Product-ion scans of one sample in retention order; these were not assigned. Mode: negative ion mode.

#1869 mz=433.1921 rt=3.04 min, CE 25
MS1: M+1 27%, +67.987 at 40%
m/e                 relative abundance
160.9765            8
229.0397            3
296.8893            4
387.1878            7
411.0471            4
415.3258            7
433.1928            100

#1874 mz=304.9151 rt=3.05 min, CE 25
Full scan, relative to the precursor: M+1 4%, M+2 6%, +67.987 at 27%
m/e                 relative abundance
146.9607            17
158.9788            1
174.9559            100
248.9244            1
276.9196            1
304.9153            4

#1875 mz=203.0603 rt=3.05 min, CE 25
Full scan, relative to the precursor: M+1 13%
m/e                 relative abundance
114.9380            7
118.9656            10
146.9606            2
156.9992            7
158.9975            4
161.0130            100
175.0649            2
184.9502            2
201.0448            3
203.0605            23

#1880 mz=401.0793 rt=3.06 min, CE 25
m/e                 relative abundance
112.9850            97
215.1381            36
248.9056            26
264.8763            26
264.9370            30
313.0984            31
313.1834            32
331.1100            100
357.0900            80
357.1740            26

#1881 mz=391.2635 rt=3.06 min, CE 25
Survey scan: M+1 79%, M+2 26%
m/e                 relative abundance
136.1478            25
174.9552            95
254.9234            100
347.1458            44

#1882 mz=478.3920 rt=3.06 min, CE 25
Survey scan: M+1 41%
m/e                 relative abundance
99.1164             49
119.1413            47
274.9048            100
281.2484            56
429.1545            46

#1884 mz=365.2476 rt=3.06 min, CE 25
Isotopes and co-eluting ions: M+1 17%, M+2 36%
m/e                 relative abundance
97.9517             21
138.8234            21
160.9758            56
174.9559            60
216.1302            34
236.9184            22
297.2439            29
321.2932            100

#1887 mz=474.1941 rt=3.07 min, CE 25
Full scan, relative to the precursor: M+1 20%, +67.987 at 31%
m/e                 relative abundance
103.9194            9
146.9746            20
175.9418            7
190.9646            100
215.2027            12
313.1846            28
357.1750            66
401.1622            41
433.0495            6
474.1936            20

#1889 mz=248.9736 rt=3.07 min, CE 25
m/e                 relative abundance
112.9849            100
136.9093            2
136.9320            1
180.9117            13
180.9226            10
180.9726            2
198.9219            1
220.9132            1
248.9740            62

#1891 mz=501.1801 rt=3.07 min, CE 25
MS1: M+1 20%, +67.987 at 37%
m/e                 relative abundance
116.0582            8
174.9553            38
256.7259            8
329.1172            8
415.3204            16
433.1919            100
433.3347            15
443.1076            9

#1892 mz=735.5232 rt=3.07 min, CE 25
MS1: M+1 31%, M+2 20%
m/e                 relative abundance
85.9052             6
134.1170            6
255.2343            100
301.8988            7
555.7203            7
667.5416            49

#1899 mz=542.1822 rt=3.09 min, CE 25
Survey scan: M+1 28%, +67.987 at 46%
m/e                 relative abundance
105.0170            29
122.9057            28
190.9644            90
214.8079            32
214.8272            47
357.1753            43
401.1671            39
474.1935            100

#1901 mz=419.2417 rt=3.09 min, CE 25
m/e                 relative abundance
119.0088            18
162.9994            82
174.9561            43
214.2346            52
214.9484            20
304.9181            25
333.0037            25
351.0146            20
389.1536            18
419.2422            100

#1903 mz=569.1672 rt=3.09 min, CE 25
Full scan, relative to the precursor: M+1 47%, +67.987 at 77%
m/e                 relative abundance
153.8949            13
174.9557            42
287.1900            16
296.8941            15
433.1935            100

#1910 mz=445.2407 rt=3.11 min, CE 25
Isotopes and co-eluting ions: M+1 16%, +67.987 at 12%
m/e                 relative abundance
145.0087            10
162.9408            9
174.9563            10
188.9989            45
215.0300            12
215.0498            12
240.1294            10
269.2424            8
291.0445            9
445.2421            100

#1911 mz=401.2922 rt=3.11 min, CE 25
m/e                 relative abundance
112.9851            100
138.1640            19
248.9084            19
313.0997            50
313.1861            33
331.1111            88
333.0000            22
357.0888            62
357.1735            24
365.2865            21

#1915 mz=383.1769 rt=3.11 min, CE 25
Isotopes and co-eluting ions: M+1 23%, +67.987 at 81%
m/e                 relative abundance
178.9489            25
217.9560            8
217.9787            9
268.9040            10
280.2422            8
293.0062            8
383.1762            100

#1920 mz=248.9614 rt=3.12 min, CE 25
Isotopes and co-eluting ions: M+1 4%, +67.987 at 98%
m/e                 relative abundance
112.9849            100
136.9098            3
136.9324            1
180.9118            16
180.9233            10
180.9731            2
198.9237            2
220.9126            1

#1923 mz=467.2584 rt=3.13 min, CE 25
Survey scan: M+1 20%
m/e                 relative abundance
99.1347             11
174.9553            13
262.9381            47
321.2925            31
353.2887            13
365.2814            100
399.2713            40
421.2478            37

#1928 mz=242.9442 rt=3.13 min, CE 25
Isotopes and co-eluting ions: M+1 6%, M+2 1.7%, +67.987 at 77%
m/e                 relative abundance
146.9608            27
148.9565            2
174.9559            100

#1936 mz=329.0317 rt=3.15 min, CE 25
m/e                 relative abundance
90.9328             55
146.9224            64
146.9605            15
148.9400            17
174.9558            100
192.9305            33
197.0613            90
215.9206            23
241.0504            85
285.0408            54

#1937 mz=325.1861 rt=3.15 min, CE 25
m/e                 relative abundance
108.9231            8
126.9043            6
144.9427            5
174.9561            13
188.9492            10
189.0088            20
267.0275            5
280.8724            5
325.1842            100

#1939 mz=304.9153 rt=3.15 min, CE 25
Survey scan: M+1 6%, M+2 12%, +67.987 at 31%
m/e                 relative abundance
146.9608            18
158.9783            1
174.9559            100
214.1839            1
248.9239            1
304.9155            3

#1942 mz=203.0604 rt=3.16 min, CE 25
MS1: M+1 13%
m/e                 relative abundance
114.9378            7
115.9202            2
118.9658            10
146.9613            2
156.9989            8
158.9973            4
161.0129            100
184.9499            2
201.0438            2
203.0603            23

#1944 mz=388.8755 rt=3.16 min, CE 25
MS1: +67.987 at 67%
m/e                 relative abundance
87.6457             5
106.3733            6
127.1765            6
146.5856            6
174.9558            100
214.5245            16
252.9079            10
276.8952            6

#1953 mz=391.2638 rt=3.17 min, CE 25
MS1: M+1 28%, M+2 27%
m/e                 relative abundance
93.4704             27
116.7953            24
174.9561            58
214.5523            26
214.5735            56
254.9241            100
266.8602            34

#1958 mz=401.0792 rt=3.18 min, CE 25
m/e                 relative abundance
112.9849            100
138.9888            15
248.9056            23
264.8768            18
313.0984            20
327.4068            15
331.1115            77
357.0900            53
365.2852            31
367.2860            18

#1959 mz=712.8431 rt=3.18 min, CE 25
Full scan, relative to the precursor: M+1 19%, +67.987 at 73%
m/e                 relative abundance
112.9846            13
137.1190            11
174.9553            23
217.9707            17
234.2846            13
304.9146            100
372.9035            17
431.7167            11
440.8261            17
604.7755            14

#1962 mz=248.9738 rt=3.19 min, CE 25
m/e                 relative abundance
112.9849            100
136.9093            2
180.9119            16
180.9233            8
180.9731            3
215.2057            2
248.9740            89

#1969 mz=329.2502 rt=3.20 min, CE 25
m/e                 relative abundance
90.9328             23
146.9228            30
174.9562            38
192.9299            17
197.0608            67
214.2593            17
241.0512            59
285.0403            18
301.9081            14
329.2501            100

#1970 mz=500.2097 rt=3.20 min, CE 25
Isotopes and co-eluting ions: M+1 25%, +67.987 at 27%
m/e                 relative abundance
111.0713            16
146.9735            19
174.9557            19
190.9651            100
295.9038            36
359.4259            17
383.1899            41

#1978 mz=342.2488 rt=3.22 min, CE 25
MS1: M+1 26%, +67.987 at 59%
m/e                 relative abundance
106.0550            73
206.9173            100
240.8970            76
320.7974            71

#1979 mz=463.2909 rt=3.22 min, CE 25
m/e                 relative abundance
96.9591             56
146.9380            23
174.9558            66
188.1944            14
190.9282            48
191.9460            14
242.9455            21
258.9247            19
415.1972            14
463.2915            100

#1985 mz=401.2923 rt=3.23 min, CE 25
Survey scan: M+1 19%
m/e                 relative abundance
112.9850            83
138.1798            15
174.9562            30
214.8403            20
224.7529            19
313.0989            46
321.2943            25
331.1102            100
357.0905            55

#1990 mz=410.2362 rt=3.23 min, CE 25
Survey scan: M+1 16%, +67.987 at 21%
m/e                 relative abundance
100.9671            96
274.9054            100
280.1333            82
304.1688            80
345.0454            93

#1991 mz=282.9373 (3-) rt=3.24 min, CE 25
m/e                 relative abundance
115.1805            15
132.8091            13
146.9607            100
152.9784            25
207.9923            16
214.9496            18
215.8186            31
400.5466            15
406.8278            14
540.0856            14

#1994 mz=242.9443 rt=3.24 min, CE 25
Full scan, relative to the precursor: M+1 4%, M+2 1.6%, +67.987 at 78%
m/e                 relative abundance
146.9608            28
148.9565            1
174.9559            100

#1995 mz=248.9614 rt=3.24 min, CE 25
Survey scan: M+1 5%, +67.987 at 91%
m/e                 relative abundance
112.9849            100
136.9093            3
136.9315            2
180.9120            16
180.9234            8
180.9734            3
198.9218            1

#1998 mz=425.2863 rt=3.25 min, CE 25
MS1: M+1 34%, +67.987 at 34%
m/e                 relative abundance
112.9859            21
158.9779            30
174.9558            90
197.1749            20
248.9028            25
288.9377            76
301.9445            37
347.3086            92
391.2976            100
420.0281            21

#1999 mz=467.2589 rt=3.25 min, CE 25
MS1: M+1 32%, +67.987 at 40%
m/e                 relative abundance
124.9070            19
174.9561            23
262.9378            66
286.9540            20
306.1942            19
321.2966            27
365.2830            100
399.2721            37
421.2542            25
467.2556            26

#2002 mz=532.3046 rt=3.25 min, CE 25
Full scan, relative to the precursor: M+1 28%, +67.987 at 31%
m/e                 relative abundance
78.9586             3
140.0114            3
174.9559            4
191.9470            4
196.0382            14
208.8525            2
301.9050            3
335.2961            18
420.7971            2
464.3163            100

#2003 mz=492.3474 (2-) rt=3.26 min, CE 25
m/e                 relative abundance
88.8614             7
92.3503             7
135.8255            8
155.5167            8
174.9565            8
224.0706            14
278.9156            18
288.9374            25
303.0215            7
492.3485            100

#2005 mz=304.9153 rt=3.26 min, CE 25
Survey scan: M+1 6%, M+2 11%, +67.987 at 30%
m/e                 relative abundance
146.9608            17
158.9782            1
174.9559            100
276.9197            1
304.9159            3

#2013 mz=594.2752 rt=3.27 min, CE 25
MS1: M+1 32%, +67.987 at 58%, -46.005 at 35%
m/e                 relative abundance
99.9133             14
102.9565            14
164.9272            27
174.9575            23
223.9651            43
464.3167            17
548.2701            100
594.2760            41

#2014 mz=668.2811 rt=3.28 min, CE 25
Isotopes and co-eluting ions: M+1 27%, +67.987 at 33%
m/e                 relative abundance
112.9852            17
132.9297            10
268.2861            9
464.3182            100
532.3040            16

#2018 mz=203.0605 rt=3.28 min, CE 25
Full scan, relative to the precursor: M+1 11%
m/e                 relative abundance
90.9500             1
114.9382            8
118.9657            9
150.1479            2
156.9990            6
158.9974            4
161.0130            100
175.0652            2
184.8761            2
203.0606            22

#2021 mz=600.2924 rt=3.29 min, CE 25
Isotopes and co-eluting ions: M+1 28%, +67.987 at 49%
m/e                 relative abundance
170.1128            7
174.9561            10
190.1942            7
196.0372            10
196.1955            6
213.7533            6
301.9435            8
408.0098            7
464.3168            100
532.3035            18

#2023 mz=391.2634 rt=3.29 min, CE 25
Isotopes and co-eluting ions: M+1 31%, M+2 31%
m/e                 relative abundance
166.1124            40
174.9563            98
186.9275            47
214.1176            67
214.1411            84
235.9555            40
243.1804            38
254.9217            72
327.8890            47
347.3084            100

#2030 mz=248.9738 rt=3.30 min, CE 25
m/e                 relative abundance
78.9586             1
112.9850            91
136.9089            2
136.9322            1
180.9118            13
180.9231            8
180.9723            4
198.9225            1
215.2024            2
248.9741            100

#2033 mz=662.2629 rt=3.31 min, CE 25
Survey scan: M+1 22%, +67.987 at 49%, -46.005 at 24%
m/e                 relative abundance
137.0829            11
164.9270            15
174.9563            22
223.9650            16
301.9468            15
316.0986            11
548.2684            100
559.1928            11
594.2750            41
642.6143            14

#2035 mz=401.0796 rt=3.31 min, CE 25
m/e                 relative abundance
112.9847            82
174.9566            23
215.8817            40
248.9040            27
264.9400            21
313.0988            45
321.2923            18
331.1114            100
343.2594            22
357.0893            81

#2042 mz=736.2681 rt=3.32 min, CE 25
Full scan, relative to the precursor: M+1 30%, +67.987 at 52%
m/e                 relative abundance
112.9850            53
213.6784            51
213.7036            34
403.5796            19
464.3170            100
532.2984            36

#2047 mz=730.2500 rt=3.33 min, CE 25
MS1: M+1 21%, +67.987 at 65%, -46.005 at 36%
m/e                 relative abundance
85.8685             27
112.9853            64
166.8097            29
167.1229            29
174.9554            53
217.9709            32
291.7437            30
548.2717            100
594.2739            49
616.2524            39

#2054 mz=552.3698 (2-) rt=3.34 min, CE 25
m/e                 relative abundance
162.5652            11
173.6721            13
185.5865            13
214.9611            31
348.9074            20
370.9227            15
400.8389            16
485.0362            16
492.3486            100
581.6685            15

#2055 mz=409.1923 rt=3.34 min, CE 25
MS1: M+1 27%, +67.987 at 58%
m/e                 relative abundance
107.9040            13
117.0560            13
188.8802            16
204.9671            15
206.8998            13
214.1448            44
278.9153            56
409.1931            100

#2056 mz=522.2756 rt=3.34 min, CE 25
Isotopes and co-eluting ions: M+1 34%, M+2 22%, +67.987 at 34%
m/e                 relative abundance
112.9848            15
136.1040            8
297.2820            28
464.3160            100
522.2753            19

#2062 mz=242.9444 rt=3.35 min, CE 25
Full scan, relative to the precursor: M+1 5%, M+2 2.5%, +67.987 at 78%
m/e                 relative abundance
146.9608            26
148.9560            1
174.9560            100

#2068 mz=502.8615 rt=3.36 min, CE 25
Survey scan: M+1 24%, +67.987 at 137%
m/e                 relative abundance
150.8804            11
174.9559            62
301.9435            14
304.9139            100
304.9414            10
328.1246            12
435.2846            16

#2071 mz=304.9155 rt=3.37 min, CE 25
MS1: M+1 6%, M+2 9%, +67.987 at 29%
m/e                 relative abundance
146.9607            17
158.9783            1
174.9559            100
248.9237            1
276.9200            1
304.9146            4

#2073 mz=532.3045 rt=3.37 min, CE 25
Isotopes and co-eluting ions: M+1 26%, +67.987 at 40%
m/e                 relative abundance
78.9581             3
91.0629             1
140.0115            4
174.9557            3
191.9457            2
196.0382            12
214.1745            2
214.1953            4
335.2971            3
464.3166            100

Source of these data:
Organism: Homo sapiens
MS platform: ABI Sciex 6600 TripleTOF
This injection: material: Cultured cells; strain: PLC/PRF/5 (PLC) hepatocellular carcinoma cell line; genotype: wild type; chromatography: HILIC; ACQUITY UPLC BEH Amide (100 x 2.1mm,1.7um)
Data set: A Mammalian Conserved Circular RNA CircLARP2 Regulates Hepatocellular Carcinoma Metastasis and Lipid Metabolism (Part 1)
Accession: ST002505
